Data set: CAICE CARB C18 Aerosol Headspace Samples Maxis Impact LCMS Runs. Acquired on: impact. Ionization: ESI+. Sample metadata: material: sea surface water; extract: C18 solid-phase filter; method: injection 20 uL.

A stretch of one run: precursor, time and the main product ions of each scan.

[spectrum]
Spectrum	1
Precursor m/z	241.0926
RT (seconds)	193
73.060(6)
94.893(6)
98.976(13)
101.132(6)
111.047(5)
131.875(7)
137.070(5)
143.998(5)
169.076(42)
171.079(5)
174.070(6)
185.112(7)
197.070(14)
197.116(6)
198.079(25)
207.086(6)
211.112(6)
223.106(6)
225.901(6)
226.074(100)
227.072(34)
228.088(5)

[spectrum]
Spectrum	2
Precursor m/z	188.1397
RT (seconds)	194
90.893(4)
102.990(4)
103.061(5)
104.052(6)
117.151(4)
132.068(26)
133.082(11)
134.094(5)
139.086(4)
142.954(4)
145.078(7)
146.096(14)
147.106(12)
160.112(100)
161.115(10)
162.119(4)
171.116(4)
172.114(13)
174.130(5)
179.858(6)
181.036(5)
186.127(23)

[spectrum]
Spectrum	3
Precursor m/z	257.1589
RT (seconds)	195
124.074(6)
131.060(100)
132.067(46)
133.076(20)
145.079(10)
156.065(7)
159.091(12)
170.086(5)
171.091(6)
172.102(10)
174.112(7)
184.094(5)
185.107(16)
186.111(5)
187.124(89)
188.122(10)
197.116(6)
199.125(20)
200.126(11)
201.104(8)
215.156(7)
239.155(10)

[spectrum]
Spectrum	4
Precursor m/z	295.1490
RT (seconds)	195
98.977(12)
129.966(6)
131.051(9)
132.955(6)
145.083(5)
158.108(6)
171.071(8)
174.966(10)
175.134(6)
180.063(7)
184.085(5)
191.965(5)
211.097(100)
212.109(6)
221.076(8)
221.132(7)
235.086(8)
236.104(28)
237.112(8)
238.107(7)
262.114(6)
275.130(7)

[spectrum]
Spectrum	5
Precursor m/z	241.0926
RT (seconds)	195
98.974(36)
116.986(10)
132.071(9)
148.948(13)
169.078(43)
169.105(13)
170.074(10)
171.079(10)
173.114(10)
197.071(14)
198.079(36)
200.988(11)
201.100(10)
215.089(11)
220.099(10)
221.127(15)
223.097(11)
224.126(11)
226.077(100)
227.072(10)
227.125(10)
237.110(10)

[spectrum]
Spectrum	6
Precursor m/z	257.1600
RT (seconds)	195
107.068(9)
120.012(8)
124.074(10)
130.856(6)
131.060(73)
132.068(100)
133.073(20)
145.075(30)
159.092(25)
169.078(9)
170.086(13)
171.091(19)
172.100(18)
183.090(8)
185.110(9)
187.125(73)
188.121(15)
197.104(10)
199.124(31)
215.156(13)
239.154(18)
240.158(6)

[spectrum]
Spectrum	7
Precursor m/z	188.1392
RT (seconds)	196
49.020(13)
70.079(14)
98.002(13)
105.006(15)
111.015(16)
111.072(15)
115.932(16)
129.024(13)
129.072(14)
131.061(63)
132.069(87)
132.962(17)
132.980(20)
142.956(15)
144.077(26)
146.099(17)
147.106(22)
148.115(15)
160.112(100)
171.131(19)
172.117(29)
186.131(37)

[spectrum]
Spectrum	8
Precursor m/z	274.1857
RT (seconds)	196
105.073(2)
119.060(3)
131.059(9)
132.067(27)
133.070(8)
143.062(2)
145.077(16)
146.083(4)
159.098(4)
159.163(2)
160.105(3)
171.093(2)
172.091(2)
185.115(2)
215.150(3)
223.172(2)
229.171(31)
230.174(6)
231.178(2)
257.165(100)
258.170(22)
259.163(3)

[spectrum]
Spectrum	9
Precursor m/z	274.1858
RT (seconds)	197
131.061(10)
132.068(20)
132.957(5)
133.073(12)
134.067(3)
135.093(3)
145.075(14)
146.086(8)
159.092(7)
172.098(3)
173.110(5)
175.124(3)
179.101(3)
187.127(5)
201.139(5)
229.171(31)
230.172(6)
231.177(4)
256.187(6)
257.166(100)
258.170(22)
259.168(6)

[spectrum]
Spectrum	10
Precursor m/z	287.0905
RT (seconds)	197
47.941(8)
95.089(8)
136.856(7)
169.123(6)
182.073(8)
196.982(7)
200.123(8)
200.965(8)
210.097(7)
214.048(15)
221.091(11)
225.040(7)
240.232(8)
240.904(7)
241.059(27)
242.064(100)
243.071(23)
243.209(7)
244.069(7)
269.092(10)
269.163(7)
271.088(7)

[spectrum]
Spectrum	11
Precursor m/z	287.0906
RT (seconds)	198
94.062(8)
109.100(6)
121.020(7)
131.056(7)
148.087(6)
170.980(7)
173.109(7)
181.084(6)
188.043(7)
207.166(7)
210.085(17)
211.089(7)
214.052(14)
215.054(6)
236.967(8)
241.052(8)
242.064(100)
243.071(30)
269.080(7)
269.114(6)
285.142(6)
287.092(23)

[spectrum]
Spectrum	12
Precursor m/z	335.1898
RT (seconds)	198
47.030(7)
75.964(8)
123.158(7)
131.064(11)
132.069(6)
145.073(16)
146.078(6)
149.055(6)
158.088(5)
181.092(6)
200.137(5)
211.106(12)
215.153(40)
216.153(6)
236.105(5)
243.151(100)
244.153(21)
257.154(5)
261.158(14)
272.820(5)
273.125(5)
315.222(7)

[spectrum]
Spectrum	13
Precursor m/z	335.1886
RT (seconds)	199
104.990(15)
117.949(11)
132.065(23)
145.074(14)
172.100(14)
173.111(10)
184.912(13)
212.971(10)
215.151(30)
216.152(12)
216.175(16)
234.941(11)
236.109(10)
243.150(100)
245.151(12)
263.142(10)
271.222(10)
279.142(11)
289.101(12)
303.309(10)
315.218(11)
319.150(10)

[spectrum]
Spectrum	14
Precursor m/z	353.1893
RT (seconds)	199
52.009(8)
125.097(11)
132.069(10)
143.110(10)
145.071(8)
152.118(7)
153.879(8)
195.008(11)
198.008(12)
211.099(100)
212.104(15)
221.079(10)
234.896(8)
235.109(9)
236.112(11)
250.841(8)
251.008(10)
290.953(12)
293.176(9)
307.149(18)
313.049(8)
351.169(8)

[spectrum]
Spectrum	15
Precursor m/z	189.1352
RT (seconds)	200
119.060(6)
131.061(17)
132.068(100)
133.072(10)
145.076(10)
146.084(3)

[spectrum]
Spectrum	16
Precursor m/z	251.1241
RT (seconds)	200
195.080(3)
210.103(6)
221.084(28)
222.089(5)
234.104(5)
235.100(28)
236.106(100)
237.108(12)

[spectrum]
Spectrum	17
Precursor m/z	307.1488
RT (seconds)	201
118.932(28)
121.101(27)
155.975(27)
183.019(32)
210.096(46)
221.098(48)
234.088(40)
235.097(76)
236.106(67)
245.896(23)
247.106(32)
248.105(86)
251.134(39)
259.103(32)
260.106(36)
271.112(26)
274.134(25)
289.144(100)
290.140(35)
291.177(25)
305.153(47)
305.178(28)

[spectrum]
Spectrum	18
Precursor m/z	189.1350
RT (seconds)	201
119.060(7)
131.060(26)
132.068(100)
133.071(9)
145.076(13)
146.084(5)

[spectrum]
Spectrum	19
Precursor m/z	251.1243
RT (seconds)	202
183.088(2)
195.078(3)
210.104(6)
211.103(2)
221.082(23)
222.083(6)
235.100(33)
236.107(100)
237.111(17)
238.115(2)

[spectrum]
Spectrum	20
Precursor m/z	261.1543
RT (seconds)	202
131.060(13)
132.068(36)
133.075(4)
145.076(19)
146.080(3)
158.083(2)
159.094(3)
171.094(3)
172.101(2)
173.108(3)
187.131(2)
201.138(2)
215.155(52)
216.158(6)
225.140(2)
243.150(100)
244.153(16)

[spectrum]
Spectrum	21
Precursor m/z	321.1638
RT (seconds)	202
107.061(19)
185.107(95)
185.147(17)
186.108(26)
187.123(62)
188.128(15)
200.118(51)
201.102(22)
201.127(30)
223.104(24)
236.102(49)
237.108(41)
238.117(36)
248.111(40)
264.096(16)
276.150(18)
277.157(21)
293.175(92)
294.178(25)
303.159(100)
304.166(35)
305.167(17)

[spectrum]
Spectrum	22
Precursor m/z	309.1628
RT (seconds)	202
85.078(11)
124.877(10)
211.100(30)
217.094(10)
222.093(10)
223.118(10)
235.099(30)
236.104(41)
237.111(31)
238.119(10)
246.114(11)
247.145(11)
251.130(72)
252.138(14)
260.108(11)
261.111(10)
274.122(15)
276.131(11)
289.146(44)
290.126(11)
291.163(10)
307.155(100)

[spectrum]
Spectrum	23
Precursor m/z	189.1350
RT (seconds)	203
92.047(9)
104.049(6)
119.061(11)
120.985(5)
127.929(6)
131.057(15)
131.939(4)
132.068(100)
132.960(5)
133.074(5)
138.183(5)
143.057(7)
145.074(4)
145.100(8)
146.084(7)
147.967(5)
160.111(7)
161.113(5)
164.021(6)
172.108(5)
187.082(7)
187.136(7)

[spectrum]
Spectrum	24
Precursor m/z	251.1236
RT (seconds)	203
85.105(8)
132.902(5)
148.076(6)
150.965(6)
154.140(7)
165.819(6)
169.077(5)
194.068(5)
195.089(8)
207.888(7)
221.082(12)
224.019(7)
233.095(6)
235.100(41)
235.140(7)
236.019(5)
236.107(100)
236.145(6)
237.062(6)
237.111(12)
238.110(6)
249.112(6)

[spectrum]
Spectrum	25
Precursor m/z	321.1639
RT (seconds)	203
61.041(12)
185.106(16)
187.094(11)
187.123(22)
188.133(10)
189.135(10)
200.117(10)
210.108(10)
211.092(10)
221.085(14)
223.100(10)
224.040(11)
235.099(15)
236.106(100)
237.108(22)
250.086(16)
263.133(10)
276.101(13)
293.173(16)
303.164(40)
304.161(14)
308.127(18)

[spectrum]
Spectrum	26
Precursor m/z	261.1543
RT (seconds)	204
48.023(6)
53.011(6)
100.854(7)
132.068(64)
132.955(7)
133.075(16)
140.113(6)
145.076(36)
146.083(11)
147.028(6)
159.002(7)
159.056(7)
159.095(6)
186.120(6)
187.130(8)
188.193(7)
206.111(6)
215.154(59)
243.150(100)
243.724(6)
244.154(15)
258.182(6)

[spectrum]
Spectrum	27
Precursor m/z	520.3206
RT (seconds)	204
89.062(13)
117.093(11)
133.085(100)
134.085(11)
134.101(19)
166.083(11)
177.111(33)
179.125(12)
221.136(17)
223.154(12)
229.894(14)
249.156(10)
263.107(10)
263.137(18)
265.151(12)
265.170(17)
284.923(12)
298.938(11)
324.932(12)
396.845(10)
451.872(11)
503.304(29)

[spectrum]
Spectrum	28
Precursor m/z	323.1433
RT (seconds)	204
47.041(8)
187.124(7)
211.091(11)
221.084(13)
222.124(7)
227.863(7)
234.092(10)
235.100(49)
236.107(100)
237.106(16)
247.135(8)
248.118(7)
249.121(12)
250.123(15)
251.095(12)
277.143(7)
293.175(8)
294.116(20)
295.123(7)
304.167(7)
308.133(23)
321.164(9)

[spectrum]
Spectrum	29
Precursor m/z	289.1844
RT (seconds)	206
123.081(10)
131.059(18)
132.066(25)
135.121(11)
146.080(16)
157.077(14)
158.081(10)
159.098(16)
170.069(10)
172.103(10)
187.125(10)
189.114(11)
198.117(10)
215.155(14)
243.073(14)
269.160(9)
271.181(100)
272.187(20)
273.194(22)
287.104(11)
287.177(13)
289.188(17)

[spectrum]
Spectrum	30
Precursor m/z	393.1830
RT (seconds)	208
123.078(5)
125.059(9)
137.097(6)
140.057(4)
141.090(4)
147.082(5)
162.193(5)
165.093(10)
169.074(5)
174.913(4)
183.104(8)
184.114(9)
195.082(8)
211.054(4)
211.098(100)
212.100(17)
213.114(5)
233.098(5)
236.107(13)
251.092(8)
257.196(5)
277.108(6)

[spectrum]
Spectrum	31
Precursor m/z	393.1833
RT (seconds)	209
97.064(3)
99.043(4)
109.100(5)
118.051(4)
123.081(4)
125.060(7)
137.097(3)
147.081(4)
148.951(2)
155.104(3)
165.091(13)
166.095(4)
167.069(2)
183.103(11)
184.090(3)
185.110(4)
211.099(100)
212.101(17)
221.084(3)
236.108(12)
248.099(3)
263.126(3)

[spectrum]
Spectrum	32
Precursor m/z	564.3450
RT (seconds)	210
104.990(12)
128.977(10)
131.072(20)
133.087(100)
134.090(14)
164.906(12)
177.111(75)
178.119(12)
191.082(11)
221.136(43)
239.148(11)
241.976(10)
259.324(28)
265.167(18)
267.190(10)
283.174(11)
328.213(10)
353.238(14)
372.258(11)
402.881(11)
547.331(43)
548.325(11)

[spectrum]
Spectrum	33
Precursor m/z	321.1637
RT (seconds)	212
186.106(4)
196.093(7)
211.093(5)
221.083(7)
235.099(7)
236.111(6)
247.098(7)
248.107(29)
249.115(4)
251.100(6)
261.121(10)
274.131(6)
276.151(4)
286.129(7)
291.162(100)
292.165(19)
292.195(8)
302.157(8)
303.161(29)
303.210(4)
304.170(13)
321.168(19)

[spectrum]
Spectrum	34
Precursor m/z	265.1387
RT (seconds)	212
129.081(5)
132.959(5)
145.075(6)
166.178(6)
195.078(5)
197.108(5)
199.126(5)
201.135(5)
202.130(5)
210.099(14)
213.037(6)
221.083(37)
223.127(5)
231.137(6)
235.096(71)
236.105(100)
237.107(17)
249.121(9)
249.988(6)
250.121(29)
251.117(11)
263.086(8)

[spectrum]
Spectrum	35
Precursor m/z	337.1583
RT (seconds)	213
50.918(19)
130.165(14)
159.123(13)
171.089(13)
172.993(15)
184.885(16)
196.084(17)
221.087(22)
222.095(16)
235.101(49)
236.107(100)
237.107(22)
240.114(13)
247.095(13)
276.132(32)
277.136(27)
317.235(13)
318.140(15)
320.125(14)
320.157(15)
322.147(28)
322.188(16)

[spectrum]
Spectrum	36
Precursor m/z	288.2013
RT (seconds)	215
131.061(5)
132.068(18)
133.073(6)
145.077(12)
146.084(5)
159.093(2)
243.187(31)
244.189(9)
270.194(3)
271.182(100)
272.185(24)
273.180(3)

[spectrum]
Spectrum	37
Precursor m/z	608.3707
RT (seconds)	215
131.067(17)
133.086(100)
134.085(16)
167.011(15)
175.121(14)
177.113(73)
178.112(27)
179.115(17)
266.167(19)
267.173(24)
283.178(14)
310.184(14)
380.948(17)
399.241(14)
415.255(17)
442.277(16)
461.279(16)
468.852(20)
528.947(15)
549.359(16)
591.360(63)
592.371(29)

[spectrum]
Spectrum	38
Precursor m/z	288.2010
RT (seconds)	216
112.116(7)
131.059(17)
132.068(52)
133.079(12)
145.075(21)
146.082(14)
157.080(7)
158.084(7)
172.084(6)
187.113(7)
215.054(8)
229.171(7)
240.073(7)
243.187(46)
255.785(11)
257.164(8)
269.164(8)
270.199(9)
270.951(6)
271.180(100)
272.184(35)
273.178(7)

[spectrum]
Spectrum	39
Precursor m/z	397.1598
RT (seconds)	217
233.092(13)
263.122(16)
277.145(36)
278.170(11)
290.163(15)
291.160(30)
292.167(100)
293.173(29)
306.106(22)
307.119(11)
308.121(27)
321.168(11)
322.122(14)
323.126(11)
324.144(21)
334.115(16)
335.138(13)
343.168(10)
352.133(12)
369.177(12)
379.156(55)
395.222(15)

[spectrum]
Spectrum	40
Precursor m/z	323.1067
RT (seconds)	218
159.088(15)
187.006(13)
211.094(17)
226.083(13)
241.077(13)
249.121(13)
250.086(100)
251.095(45)
252.092(13)
256.950(14)
262.079(25)
263.092(18)
264.088(13)
277.106(14)
278.112(22)
291.164(15)
292.161(30)
294.150(16)
303.156(14)
305.098(22)
308.097(13)
321.176(21)

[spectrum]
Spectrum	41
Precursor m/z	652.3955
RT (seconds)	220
131.070(16)
132.073(15)
133.086(100)
134.087(11)
177.112(45)
178.115(10)
221.140(43)
265.168(18)
309.189(11)
310.878(9)
397.233(15)
402.877(13)
413.975(11)
416.952(9)
477.990(16)
493.867(9)
540.001(17)
558.011(19)
622.029(94)
623.030(34)
635.379(19)
636.409(19)

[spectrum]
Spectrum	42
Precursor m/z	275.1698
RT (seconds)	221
68.940(4)
71.981(4)
131.061(10)
132.068(44)
133.071(6)
145.075(27)
146.077(6)
157.077(5)
158.075(4)
159.091(10)
160.096(4)
172.099(5)
185.099(4)
187.126(11)
191.968(4)
201.139(5)
229.171(50)
230.175(10)
248.107(5)
249.111(4)
257.166(100)
258.170(20)

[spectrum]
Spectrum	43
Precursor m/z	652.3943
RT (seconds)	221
96.987(13)
130.090(9)
132.067(10)
133.086(46)
177.111(20)
190.964(9)
221.145(9)
223.148(11)
305.141(12)
348.096(10)
353.217(13)
393.998(9)
413.961(10)
431.115(11)
491.885(10)
535.774(9)
540.007(12)
547.818(9)
558.017(19)
622.027(100)
623.030(22)
635.387(14)

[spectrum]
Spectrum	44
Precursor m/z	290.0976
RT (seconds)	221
103.041(5)
117.046(5)
132.094(6)
143.045(5)
169.082(5)
182.070(5)
182.806(5)
185.112(6)
197.108(6)
208.985(5)
212.078(5)
215.150(5)
242.037(7)
243.049(5)
245.083(100)
246.087(16)
247.100(5)
248.105(7)
259.135(5)
273.079(54)
273.181(5)
274.080(6)

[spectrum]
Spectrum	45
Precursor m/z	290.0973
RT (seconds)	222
131.057(8)
132.062(10)
148.064(9)
152.039(10)
157.090(13)
159.094(11)
167.915(8)
183.067(9)
187.128(10)
188.049(11)
191.101(8)
204.146(8)
216.049(8)
244.041(10)
245.083(100)
246.042(10)
246.084(14)
247.097(20)
271.179(10)
273.077(65)
288.081(13)
288.121(9)

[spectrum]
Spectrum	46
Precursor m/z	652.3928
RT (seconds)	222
128.954(8)
162.938(10)
170.193(12)
363.861(10)
382.922(9)
404.895(8)
413.978(9)
441.123(9)
449.179(10)
455.981(9)
459.803(8)
471.202(9)
497.182(11)
502.183(8)
524.939(11)
540.000(20)
558.008(16)
558.058(9)
571.760(8)
585.127(9)
622.025(100)
623.030(24)

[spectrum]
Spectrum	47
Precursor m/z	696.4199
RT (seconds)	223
128.950(14)
131.066(22)
131.081(15)
132.073(16)
133.086(100)
134.088(14)
159.098(13)
175.095(14)
177.111(47)
178.120(13)
219.126(13)
221.142(27)
222.145(24)
265.168(24)
291.165(13)
308.177(19)
456.793(13)
505.186(17)
617.374(13)
679.404(37)
680.403(16)
694.363(14)

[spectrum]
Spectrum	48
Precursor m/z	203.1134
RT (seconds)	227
74.923(8)
91.068(8)
98.970(9)
102.016(9)
106.029(10)
120.046(15)
127.951(8)
134.092(9)
146.071(8)
147.055(27)
148.064(100)
150.069(10)
157.074(14)
158.080(10)
160.095(8)
161.071(29)
161.101(9)
173.074(15)
174.075(8)
182.070(8)
185.110(8)
188.100(8)

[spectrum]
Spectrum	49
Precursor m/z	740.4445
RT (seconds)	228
113.064(16)
119.063(25)
131.068(31)
133.086(100)
134.093(14)
152.908(20)
177.112(51)
178.122(16)
221.140(22)
222.141(18)
238.964(13)
239.145(17)
291.170(13)
310.998(14)
318.970(13)
335.050(13)
397.239(17)
469.679(15)
548.936(14)
723.435(16)
724.470(27)
725.458(21)

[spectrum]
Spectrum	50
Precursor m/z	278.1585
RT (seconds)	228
81.115(10)
118.077(10)
126.858(11)
130.970(11)
133.021(11)
158.075(11)
159.012(11)
185.106(33)
186.115(23)
201.123(12)
213.096(11)
222.102(81)
223.112(100)
224.114(33)
234.810(10)
235.105(22)
236.114(40)
237.119(15)
247.755(10)
249.129(17)
250.139(10)
262.132(12)

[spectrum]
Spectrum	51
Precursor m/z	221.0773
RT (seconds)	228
60.907(18)
98.972(26)
106.889(18)
117.046(22)
118.042(21)
118.064(21)
120.034(20)
121.091(24)
131.065(24)
138.929(18)
140.046(22)
147.064(19)
153.039(22)
167.059(39)
169.065(29)
183.083(23)
193.068(37)
194.069(100)
195.072(20)
203.079(19)
204.054(36)
205.055(22)

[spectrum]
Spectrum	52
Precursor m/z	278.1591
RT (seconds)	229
92.048(22)
111.983(21)
117.005(24)
121.996(21)
146.101(22)
163.043(22)
172.090(21)
179.031(22)
186.115(64)
198.108(22)
202.128(22)
209.094(21)
222.104(58)
223.113(100)
224.114(31)
234.081(83)
235.086(26)
235.113(29)
236.117(46)
249.128(34)
262.131(35)
264.133(22)

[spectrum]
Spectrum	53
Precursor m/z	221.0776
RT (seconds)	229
54.012(30)
65.055(18)
71.979(25)
101.128(23)
103.113(18)
124.872(37)
129.056(31)
131.058(24)
141.061(28)
143.059(23)
167.060(90)
167.092(30)
168.066(46)
184.217(19)
192.067(24)
193.054(24)
194.071(100)
195.078(28)
204.055(25)
205.073(25)
206.071(25)
218.961(21)

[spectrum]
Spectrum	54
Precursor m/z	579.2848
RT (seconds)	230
128.954(8)
161.027(9)
243.997(8)
248.112(8)
262.980(8)
274.138(8)
290.156(9)
291.161(100)
291.222(12)
292.166(13)
365.908(8)
389.197(9)
414.438(7)
482.190(8)
488.775(8)
533.250(8)
535.225(7)
536.242(21)
537.251(8)
538.138(7)
548.241(8)
556.771(9)

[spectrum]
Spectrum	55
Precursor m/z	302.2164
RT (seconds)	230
131.058(4)
132.068(10)
145.075(7)
146.082(3)
159.093(3)
229.171(3)
257.203(22)
258.206(3)
285.197(100)
286.201(16)
287.206(3)

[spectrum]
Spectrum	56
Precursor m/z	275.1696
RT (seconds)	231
131.059(7)
131.941(2)
132.068(36)
133.072(7)
145.076(20)
146.083(6)
158.086(2)
159.091(4)
172.103(3)
173.109(4)
201.140(3)
215.155(43)
216.157(8)
243.151(100)
244.153(17)
245.152(2)
257.169(3)
258.174(2)

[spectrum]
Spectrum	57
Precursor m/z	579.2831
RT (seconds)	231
100.118(25)
228.987(18)
262.984(21)
273.102(18)
289.140(21)
290.946(18)
291.158(88)
292.161(43)
302.228(100)
302.264(24)
303.230(36)
469.235(26)
480.170(22)
481.701(19)
482.211(18)
490.324(21)
495.773(18)
536.247(28)
537.234(32)
562.048(21)
562.271(45)
577.276(18)

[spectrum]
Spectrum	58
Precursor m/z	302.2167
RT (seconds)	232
131.058(2)
132.068(13)
133.071(4)
145.075(10)
146.083(4)
159.094(2)
171.092(2)
172.100(3)
187.127(2)
257.202(23)
258.206(6)
283.184(3)
284.216(3)
285.197(100)
286.200(17)
287.197(3)

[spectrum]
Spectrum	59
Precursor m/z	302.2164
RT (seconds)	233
99.900(4)
131.056(4)
131.073(7)
132.067(15)
144.139(5)
145.075(8)
149.106(4)
158.083(5)
159.089(5)
187.128(4)
209.192(4)
237.028(5)
249.145(5)
250.088(7)
257.201(27)
267.182(5)
273.089(4)
283.186(7)
285.197(100)
286.201(21)
286.246(8)
300.217(4)

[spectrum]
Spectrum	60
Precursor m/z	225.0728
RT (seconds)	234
92.044(2)
102.035(5)
104.994(2)
108.922(2)
130.037(6)
131.045(3)
148.027(2)
153.046(100)
154.046(18)
155.049(3)
169.054(2)
173.098(3)
180.056(96)
181.058(11)
191.038(2)
198.067(98)
199.072(14)
199.100(3)
207.037(2)
207.068(3)
208.050(13)
225.070(4)

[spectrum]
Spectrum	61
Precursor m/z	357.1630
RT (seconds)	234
105.032(4)
107.046(9)
163.076(4)
194.839(3)
196.094(6)
197.052(4)
209.098(7)
214.949(4)
221.085(9)
222.093(5)
234.226(4)
235.098(40)
236.107(100)
237.111(23)
238.114(6)
249.109(4)
251.132(5)
252.769(4)
276.938(4)
340.152(4)
342.146(10)
343.162(7)

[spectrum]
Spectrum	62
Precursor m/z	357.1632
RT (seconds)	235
107.050(6)
119.064(4)
137.023(5)
159.090(5)
163.075(4)
173.989(4)
179.858(5)
184.134(4)
209.096(7)
210.102(10)
219.244(4)
221.086(15)
222.088(10)
223.978(4)
225.923(4)
230.286(4)
235.100(33)
236.106(100)
237.109(31)
249.131(5)
285.195(4)
342.155(8)

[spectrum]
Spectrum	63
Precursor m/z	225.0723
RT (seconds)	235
62.049(4)
120.045(6)
125.946(6)
130.041(4)
130.061(5)
131.063(5)
153.044(100)
154.048(19)
154.170(7)
171.050(6)
173.025(5)
176.014(4)
177.975(5)
180.056(58)
181.059(14)
196.079(4)
198.066(82)
199.062(4)
208.047(10)
209.063(5)
209.097(6)
210.119(4)
